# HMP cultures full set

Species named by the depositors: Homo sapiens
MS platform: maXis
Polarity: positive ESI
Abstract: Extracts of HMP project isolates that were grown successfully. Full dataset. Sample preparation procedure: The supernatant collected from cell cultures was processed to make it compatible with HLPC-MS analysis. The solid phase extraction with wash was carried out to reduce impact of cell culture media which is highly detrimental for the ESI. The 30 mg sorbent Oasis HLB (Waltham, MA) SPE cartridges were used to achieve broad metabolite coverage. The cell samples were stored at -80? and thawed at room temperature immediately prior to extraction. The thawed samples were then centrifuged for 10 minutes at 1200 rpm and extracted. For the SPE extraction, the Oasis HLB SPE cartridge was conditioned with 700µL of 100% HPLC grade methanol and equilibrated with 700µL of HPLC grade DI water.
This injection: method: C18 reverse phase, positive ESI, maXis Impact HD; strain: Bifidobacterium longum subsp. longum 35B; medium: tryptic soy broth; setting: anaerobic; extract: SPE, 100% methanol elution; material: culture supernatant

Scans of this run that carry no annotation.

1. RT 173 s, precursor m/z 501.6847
mz 84.027 intens 713
mz 86.078 intens 5263
mz 87.083 intens 635
mz 101.049 intens 760
mz 116.047 intens 2627
mz 120.056 intens 2221
mz 126.028 intens 744
mz 127.060 intens 1691
mz 130.035 intens 697
mz 136.049 intens 4260
mz 155.051 intens 1784
mz 171.115 intens 1269
mz 183.116 intens 697
mz 185.126 intens 2783
mz 195.075 intens 801
mz 211.103 intens 557
mz 213.115 intens 2561
mz 215.093 intens 557
mz 217.090 intens 3361
mz 227.055 intens 687
mz 229.108 intens 9999
mz 230.064 intens 796
mz 230.111 intens 1998
mz 233.076 intens 661
mz 244.087 intens 697
mz 245.076 intens 1623
mz 286.116 intens 1332
mz 337.151 intens 614
mz 342.109 intens 952
mz 360.122 intens 770
mz 383.151 intens 3210
mz 384.151 intens 661
mz 399.121 intens 1550
mz 400.125 intens 604
mz 473.185 intens 837
mz 484.141 intens 687

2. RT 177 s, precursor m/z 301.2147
mz 81.061 intens 467
mz 84.070 intens 6606
mz 84.091 intens 172
mz 85.075 intens 440
mz 86.088 intens 360
mz 95.038 intens 134
mz 101.097 intens 204
mz 129.087 intens 3706
mz 130.071 intens 2614
mz 132.092 intens 177
mz 136.062 intens 140
mz 142.011 intens 145
mz 147.062 intens 161
mz 147.097 intens 3022
mz 148.101 intens 220
mz 156.126 intens 156
mz 172.096 intens 177
mz 183.094 intens 172
mz 184.058 intens 166
mz 221.075 intens 172
mz 227.102 intens 140
mz 238.195 intens 446
mz 242.131 intens 145
mz 251.749 intens 220
mz 256.067 intens 145
mz 258.063 intens 172
mz 283.204 intens 370
mz 284.190 intens 500
mz 285.191 intens 209
mz 301.215 intens 9999

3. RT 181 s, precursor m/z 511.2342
mz 130.059 intens 2322
mz 131.063 intens 257
mz 158.053 intens 209
mz 227.108 intens 4792
mz 228.112 intens 841
mz 229.144 intens 1752
mz 245.103 intens 281
mz 255.102 intens 9999
mz 256.104 intens 1671
mz 283.096 intens 4367
mz 284.098 intens 722
mz 380.144 intens 608

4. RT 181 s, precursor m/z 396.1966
mz 86.092 intens 617
mz 98.055 intens 417
mz 109.097 intens 263
mz 138.051 intens 704
mz 140.063 intens 786
mz 152.065 intens 314
mz 154.078 intens 259
mz 154.115 intens 2849
mz 155.074 intens 224
mz 155.118 intens 259
mz 163.041 intens 255
mz 182.104 intens 590
mz 194.110 intens 2634
mz 195.084 intens 295
mz 195.114 intens 326
mz 195.139 intens 1199
mz 205.056 intens 318
mz 212.109 intens 1776
mz 223.134 intens 9999
mz 224.137 intens 1611
mz 229.148 intens 767
mz 230.103 intens 240
mz 236.128 intens 259
mz 251.128 intens 2595
mz 252.132 intens 460
mz 269.138 intens 1529
mz 279.125 intens 5297
mz 280.126 intens 818
mz 283.124 intens 275
mz 284.114 intens 295
mz 325.181 intens 263
mz 350.194 intens 1113
mz 351.195 intens 582
mz 353.183 intens 448
mz 378.182 intens 267
mz 396.197 intens 1756

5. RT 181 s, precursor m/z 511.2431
mz 86.093 intens 375
mz 116.068 intens 293
mz 130.062 intens 2798
mz 131.065 intens 239
mz 227.112 intens 5156
mz 228.114 intens 646
mz 229.149 intens 2395
mz 230.152 intens 244
mz 245.104 intens 421
mz 255.107 intens 9999
mz 256.110 intens 1650
mz 283.101 intens 4785
mz 284.105 intens 771
mz 380.152 intens 760

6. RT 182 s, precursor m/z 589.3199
mz 86.094 intens 415
mz 120.075 intens 225
mz 133.036 intens 380
mz 134.020 intens 975
mz 151.047 intens 2783
mz 152.031 intens 330
mz 152.049 intens 296
mz 163.045 intens 1395
mz 184.070 intens 345
mz 219.108 intens 2500
mz 220.113 intens 373
mz 229.150 intens 2597
mz 230.150 intens 319
mz 236.135 intens 3923
mz 237.123 intens 466
mz 245.107 intens 235
mz 264.129 intens 2876
mz 265.130 intens 459
mz 319.139 intens 208
mz 326.199 intens 9999
mz 327.203 intens 1787
mz 361.178 intens 308

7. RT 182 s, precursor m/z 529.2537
mz 116.069 intens 380
mz 120.078 intens 533
mz 127.083 intens 583
mz 130.062 intens 3230
mz 131.064 intens 360
mz 155.078 intens 680
mz 158.059 intens 283
mz 159.088 intens 223
mz 183.141 intens 217
mz 209.105 intens 280
mz 211.139 intens 203
mz 215.129 intens 373
mz 227.113 intens 7778
mz 228.116 intens 1350
mz 229.150 intens 5869
mz 230.149 intens 536
mz 255.107 intens 9999
mz 256.109 intens 1503
mz 283.102 intens 6674
mz 284.104 intens 377
mz 286.142 intens 203
mz 298.140 intens 260
mz 299.100 intens 446
mz 302.142 intens 380
mz 376.212 intens 230
mz 380.152 intens 1426
mz 381.155 intens 543

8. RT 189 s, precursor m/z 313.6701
mz 81.068 intens 210
mz 86.095 intens 1311
mz 87.098 intens 243
mz 95.084 intens 210
mz 111.077 intens 201
mz 116.071 intens 9218
mz 117.073 intens 406
mz 120.083 intens 942
mz 121.084 intens 271
mz 132.058 intens 616
mz 133.041 intens 536
mz 135.121 intens 229
mz 147.119 intens 261
mz 160.052 intens 3662
mz 161.052 intens 448
mz 166.087 intens 560
mz 167.067 intens 252
mz 178.061 intens 6747
mz 179.063 intens 327
mz 183.152 intens 746
mz 186.101 intens 770
mz 187.063 intens 238
mz 188.046 intens 3452
mz 189.049 intens 322
mz 205.076 intens 355
mz 206.058 intens 3191
mz 211.144 intens 233
mz 217.071 intens 299
mz 231.092 intens 219
mz 255.121 intens 527
mz 273.136 intens 9999
mz 274.138 intens 1484
mz 277.219 intens 550
mz 295.232 intens 364
mz 301.131 intens 8261
mz 302.133 intens 644

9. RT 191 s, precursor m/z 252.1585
mz 108.045 intens 840
mz 153.086 intens 756
mz 182.995 intens 504
mz 190.048 intens 308
mz 193.125 intens 812
mz 211.106 intens 308
mz 213.166 intens 868
mz 247.085 intens 980
mz 252.160 intens 9999

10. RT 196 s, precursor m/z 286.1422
mz 86.094 intens 961
mz 110.079 intens 1577
mz 112.079 intens 692
mz 126.023 intens 961
mz 127.129 intens 923
mz 129.103 intens 923
mz 130.059 intens 1115
mz 156.075 intens 923
mz 159.098 intens 1153
mz 161.111 intens 692
mz 165.146 intens 1153
mz 167.074 intens 1731
mz 170.156 intens 731
mz 173.137 intens 1077
mz 175.016 intens 1654
mz 176.008 intens 961
mz 177.020 intens 654
mz 181.111 intens 884
mz 184.170 intens 731
mz 188.069 intens 692
mz 200.057 intens 769
mz 207.113 intens 538
mz 210.080 intens 1115
mz 223.156 intens 615
mz 230.082 intens 577
mz 231.074 intens 923
mz 236.015 intens 1000
mz 241.096 intens 692
mz 244.010 intens 923
mz 244.131 intens 807
mz 252.158 intens 1346
mz 262.153 intens 615
mz 267.133 intens 1077
mz 267.176 intens 961
mz 279.139 intens 846
mz 286.145 intens 9999

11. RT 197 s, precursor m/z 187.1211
mz 110.973 intens 771
mz 114.969 intens 611
mz 114.983 intens 707
mz 119.985 intens 771
mz 123.092 intens 964
mz 125.007 intens 1125
mz 128.951 intens 579
mz 129.068 intens 1800
mz 131.045 intens 354
mz 144.070 intens 1061
mz 146.997 intens 579
mz 153.051 intens 611
mz 163.113 intens 1704
mz 163.966 intens 964
mz 164.078 intens 450
mz 167.074 intens 482
mz 168.074 intens 643
mz 169.121 intens 1061
mz 170.072 intens 900
mz 173.078 intens 1093
mz 175.040 intens 740
mz 176.059 intens 1125
mz 181.940 intens 547
mz 184.098 intens 1158
mz 187.123 intens 9999

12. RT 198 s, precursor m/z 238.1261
mz 97.099 intens 263
mz 117.079 intens 343
mz 123.027 intens 217
mz 128.010 intens 332
mz 130.078 intens 286
mz 139.110 intens 229
mz 149.040 intens 286
mz 154.084 intens 229
mz 160.113 intens 275
mz 162.052 intens 183
mz 163.055 intens 160
mz 164.054 intens 1041
mz 165.071 intens 377
mz 166.072 intens 389
mz 172.111 intens 252
mz 176.049 intens 435
mz 178.047 intens 217
mz 178.067 intens 492
mz 180.081 intens 298
mz 189.044 intens 263
mz 190.075 intens 275
mz 190.133 intens 286
mz 194.080 intens 469
mz 194.102 intens 435
mz 204.088 intens 263
mz 206.097 intens 629
mz 207.104 intens 629
mz 211.030 intens 309
mz 212.145 intens 183
mz 220.077 intens 229
mz 220.121 intens 618
mz 222.092 intens 263
mz 223.104 intens 309
mz 230.077 intens 240
mz 230.941 intens 217
mz 238.125 intens 9999

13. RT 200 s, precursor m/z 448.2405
mz 82.064 intens 288
mz 120.083 intens 597
mz 133.064 intens 628
mz 147.109 intens 402
mz 155.096 intens 340
mz 156.082 intens 288
mz 162.078 intens 288
mz 170.137 intens 319
mz 175.079 intens 360
mz 179.159 intens 340
mz 184.077 intens 288
mz 202.082 intens 330
mz 215.142 intens 432
mz 229.154 intens 330
mz 232.165 intens 278
mz 244.095 intens 299
mz 245.124 intens 309
mz 251.101 intens 330
mz 254.140 intens 278
mz 266.098 intens 288
mz 275.007 intens 319
mz 275.760 intens 340
mz 280.091 intens 350
mz 294.180 intens 319
mz 299.195 intens 669
mz 303.026 intens 330
mz 306.223 intens 278
mz 315.141 intens 474
mz 329.081 intens 340
mz 337.170 intens 288
mz 349.174 intens 1894
mz 349.658 intens 288
mz 350.176 intens 484
mz 360.181 intens 360
mz 361.130 intens 391
mz 448.246 intens 9999

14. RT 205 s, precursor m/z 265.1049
mz 166.091 intens 818
mz 178.129 intens 747
mz 185.130 intens 925
mz 207.118 intens 783
mz 211.022 intens 854
mz 225.126 intens 1032
mz 227.033 intens 854
mz 241.120 intens 961
mz 249.255 intens 641
mz 250.036 intens 997
mz 250.791 intens 1032
mz 259.106 intens 1103
mz 265.107 intens 9999

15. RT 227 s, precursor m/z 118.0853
mz 106.522 intens 1016
mz 118.085 intens 9999

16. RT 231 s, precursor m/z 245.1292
mz 86.050 intens 543
mz 98.059 intens 3733
mz 99.064 intens 688
mz 119.087 intens 616
mz 120.080 intens 2536
mz 144.977 intens 942
mz 154.019 intens 797
mz 154.068 intens 1739
mz 159.094 intens 833
mz 160.977 intens 797
mz 174.881 intens 1014
mz 195.972 intens 471
mz 197.130 intens 507
mz 198.973 intens 797
mz 203.088 intens 761
mz 207.006 intens 580
mz 217.129 intens 688
mz 217.767 intens 1340
mz 227.109 intens 978
mz 241.016 intens 616
mz 243.305 intens 543
mz 245.130 intens 9999

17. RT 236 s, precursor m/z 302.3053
mz 88.077 intens 1002
mz 93.046 intens 432
mz 123.018 intens 354
mz 138.971 intens 471
mz 202.121 intens 393
mz 223.085 intens 511
mz 227.136 intens 629
mz 239.090 intens 452
mz 259.281 intens 511
mz 261.108 intens 354
mz 261.158 intens 1002
mz 273.089 intens 629
mz 278.024 intens 589
mz 282.000 intens 275
mz 282.213 intens 334
mz 282.276 intens 471
mz 283.286 intens 491
mz 284.305 intens 904
mz 285.067 intens 570
mz 285.307 intens 432
mz 300.315 intens 334
mz 302.309 intens 9999

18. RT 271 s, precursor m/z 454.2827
mz 227.112 intens 222
mz 244.084 intens 372
mz 255.233 intens 9999
mz 256.236 intens 1456
mz 257.242 intens 289
mz 321.109 intens 217
mz 374.327 intens 350
mz 454.282 intens 5029

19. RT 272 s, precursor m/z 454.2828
mz 95.083 intens 465
mz 98.975 intens 428
mz 104.053 intens 390
mz 140.912 intens 483
mz 147.069 intens 428
mz 157.093 intens 428
mz 163.105 intens 428
mz 201.066 intens 409
mz 201.145 intens 390
mz 204.963 intens 390
mz 209.132 intens 483
mz 212.925 intens 595
mz 224.096 intens 428
mz 227.028 intens 390
mz 246.083 intens 613
mz 255.232 intens 9999
mz 256.238 intens 1376
mz 257.237 intens 465
mz 259.100 intens 520
mz 261.087 intens 446
mz 263.056 intens 520
mz 309.052 intens 372
mz 317.293 intens 390
mz 326.116 intens 465
mz 349.069 intens 428
mz 351.100 intens 390
mz 351.691 intens 595
mz 368.082 intens 446
mz 370.947 intens 428
mz 375.329 intens 502
mz 380.025 intens 409
mz 411.146 intens 595
mz 414.168 intens 446
mz 435.189 intens 576
mz 452.215 intens 539
mz 454.281 intens 3420

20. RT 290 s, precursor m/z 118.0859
mz 74.975 intens 912
mz 85.948 intens 1108
mz 111.954 intens 424
mz 115.054 intens 1271
mz 118.084 intens 9999

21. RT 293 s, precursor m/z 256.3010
mz 84.960 intens 1013
mz 125.095 intens 882
mz 132.044 intens 588
mz 144.052 intens 1078
mz 145.107 intens 850
mz 175.079 intens 751
mz 198.135 intens 1340
mz 200.966 intens 1111
mz 205.114 intens 392
mz 213.956 intens 948
mz 214.025 intens 1078
mz 215.079 intens 1111
mz 227.078 intens 751
mz 227.982 intens 751
mz 253.884 intens 621
mz 256.302 intens 9999

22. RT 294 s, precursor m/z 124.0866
mz 84.959 intens 1487
mz 124.087 intens 9999

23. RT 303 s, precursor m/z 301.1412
mz 109.102 intens 1039
mz 131.002 intens 866
mz 154.992 intens 1341
mz 164.878 intens 952
mz 190.095 intens 1082
mz 219.014 intens 519
mz 238.866 intens 693
mz 239.072 intens 823
mz 246.080 intens 779
mz 253.089 intens 606
mz 259.114 intens 519
mz 265.135 intens 1039
mz 266.147 intens 866
mz 273.055 intens 779
mz 279.078 intens 1125
mz 295.066 intens 736
mz 301.144 intens 9999

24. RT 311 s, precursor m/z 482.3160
mz 244.084 intens 298
mz 283.264 intens 9999
mz 284.268 intens 2041
mz 285.272 intens 265
mz 402.354 intens 359
mz 482.316 intens 3581

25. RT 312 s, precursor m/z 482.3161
mz 85.103 intens 224
mz 244.086 intens 456
mz 245.092 intens 208
mz 283.263 intens 9999
mz 284.267 intens 1916
mz 402.359 intens 673
mz 482.316 intens 4760

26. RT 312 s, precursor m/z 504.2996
mz 80.951 intens 341
mz 81.071 intens 306
mz 87.055 intens 294
mz 102.091 intens 1543
mz 103.095 intens 554
mz 115.967 intens 259
mz 146.969 intens 353
mz 153.132 intens 259
mz 189.924 intens 365
mz 198.074 intens 200
mz 223.043 intens 236
mz 230.109 intens 365
mz 248.909 intens 200
mz 265.143 intens 236
mz 283.266 intens 6196
mz 284.263 intens 1166
mz 297.279 intens 259
mz 314.193 intens 330
mz 324.027 intens 436
mz 328.324 intens 377
mz 331.817 intens 224
mz 336.917 intens 212
mz 345.699 intens 365
mz 361.183 intens 236
mz 378.870 intens 306
mz 380.114 intens 306
mz 380.309 intens 471
mz 381.305 intens 341
mz 402.377 intens 236
mz 412.204 intens 318
mz 416.114 intens 259
mz 471.000 intens 318
mz 500.984 intens 283
mz 501.373 intens 283
mz 501.808 intens 306
mz 504.295 intens 9999

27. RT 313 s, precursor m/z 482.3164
mz 244.088 intens 770
mz 283.264 intens 9999
mz 284.267 intens 1332
mz 402.356 intens 338
mz 403.361 intens 346
mz 482.314 intens 4731

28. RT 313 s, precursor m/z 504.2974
mz 102.093 intens 1688
mz 123.041 intens 464
mz 127.022 intens 717
mz 142.083 intens 548
mz 146.099 intens 612
mz 146.118 intens 443
mz 146.960 intens 422
mz 186.021 intens 654
mz 188.061 intens 464
mz 207.101 intens 485
mz 211.040 intens 464
mz 212.861 intens 801
mz 214.884 intens 485
mz 216.974 intens 570
mz 218.048 intens 506
mz 248.977 intens 591
mz 251.129 intens 401
mz 283.266 intens 7553
mz 284.262 intens 1941
mz 327.011 intens 422
mz 336.182 intens 443
mz 337.051 intens 548
mz 340.307 intens 548
mz 370.990 intens 380
mz 380.355 intens 612
mz 385.995 intens 464
mz 401.152 intens 401
mz 401.752 intens 654
mz 405.103 intens 570
mz 421.003 intens 464
mz 426.287 intens 464
mz 433.103 intens 464
mz 476.232 intens 548
mz 485.183 intens 548
mz 501.231 intens 823
mz 504.299 intens 9999

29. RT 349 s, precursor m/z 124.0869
mz 83.062 intens 1183
mz 84.058 intens 1335
mz 84.959 intens 1183
mz 109.035 intens 1221
mz 124.088 intens 9999

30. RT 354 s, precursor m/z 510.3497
mz 164.128 intens 254
mz 200.058 intens 214
mz 244.085 intens 538
mz 311.295 intens 9999
mz 312.300 intens 1426
mz 430.387 intens 759
mz 431.391 intens 221
mz 510.346 intens 5869
